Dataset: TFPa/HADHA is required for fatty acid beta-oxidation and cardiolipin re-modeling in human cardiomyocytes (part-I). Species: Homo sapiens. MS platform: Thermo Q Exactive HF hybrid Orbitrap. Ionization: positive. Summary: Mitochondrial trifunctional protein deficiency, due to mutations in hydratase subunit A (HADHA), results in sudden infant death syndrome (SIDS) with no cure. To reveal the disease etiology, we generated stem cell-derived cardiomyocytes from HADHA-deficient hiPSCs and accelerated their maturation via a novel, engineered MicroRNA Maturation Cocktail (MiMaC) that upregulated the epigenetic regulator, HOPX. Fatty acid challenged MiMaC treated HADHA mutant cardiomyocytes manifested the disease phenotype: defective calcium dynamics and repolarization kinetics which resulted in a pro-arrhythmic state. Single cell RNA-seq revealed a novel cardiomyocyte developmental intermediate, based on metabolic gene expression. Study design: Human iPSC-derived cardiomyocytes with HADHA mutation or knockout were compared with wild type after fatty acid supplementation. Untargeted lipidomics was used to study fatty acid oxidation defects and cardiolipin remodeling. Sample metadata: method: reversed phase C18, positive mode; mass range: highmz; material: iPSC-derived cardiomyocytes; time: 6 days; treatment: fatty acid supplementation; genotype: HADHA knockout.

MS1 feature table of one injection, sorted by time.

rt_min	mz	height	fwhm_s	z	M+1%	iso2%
9.57	1581.9247	1.0e5	9	-	-	-
9.57	1500.4825	8.8e4	5	1	50	-
9.57	1537.9318	7.9e4	6	1	70	-
9.57	1593.9023	7.9e4	9	1	96	58
9.57	1608.8968	7.6e4	6	1	59	-
9.57	1778.4437	7.6e4	9	1	112	-
9.57	1455.2213	7.2e4	5	-	-	-
9.57	1551.4431	6.6e4	4	-	-	-
9.57	1488.4846	5.9e4	5	-	-	-
9.57	1476.2043	5.3e4	5	-	-	-
9.57	1597.9039	5.3e4	5	1	116	-
9.57	1557.9233	5.2e4	6	1	104	104
9.57	1645.8966	4.7e4	5	-	-	-
9.57	1554.4185	4.4e4	7	-	-	-
9.57	1629.8640	4.2e4	2	-	-	-
9.57	1556.4255	3.9e4	3	-	-	-
9.57	1617.3977	3.9e4	3	2	176	-
9.58	1522.4748	2.4e5	6	-	-	-
9.58	1533.4669	2.0e5	6	1	68	-
9.58	1533.9705	1.7e5	6	-	-	-
9.58	1650.3841	1.3e5	7	1	121	67
9.58	1676.4014	1.3e5	9	1	134	78
9.58	1512.9906	8.0e4	4	-	-	-
9.58	1204.3341	7.9e4	4	1	94	41
9.58	1619.9014	7.9e4	9	1	95	85
9.58	1620.4042	7.6e4	4	2	99	-
9.58	1697.8348	6.7e4	10	1	65	-
9.58	1563.9518	6.6e4	5	-	-	-
9.58	1739.4751	6.1e4	2	1	95	73
9.58	1547.4270	6.0e4	5	-	-	-
9.58	1609.3972	5.6e4	8	-	-	-
9.58	1530.4523	5.5e4	5	-	-	-
9.58	1590.4176	5.5e4	5	2	122	-
9.58	1540.9603	5.4e4	7	-	-	-
9.58	1538.4354	5.3e4	2	2	104	-
9.58	1650.8836	5.0e4	5	-	-	-
9.58	1202.3340	4.9e4	4	1	110	-
9.58	1666.8860	4.8e4	3	-	-	-
9.58	1589.9405	4.7e4	6	-	-	-
9.58	1568.4179	4.4e4	7	-	-	-
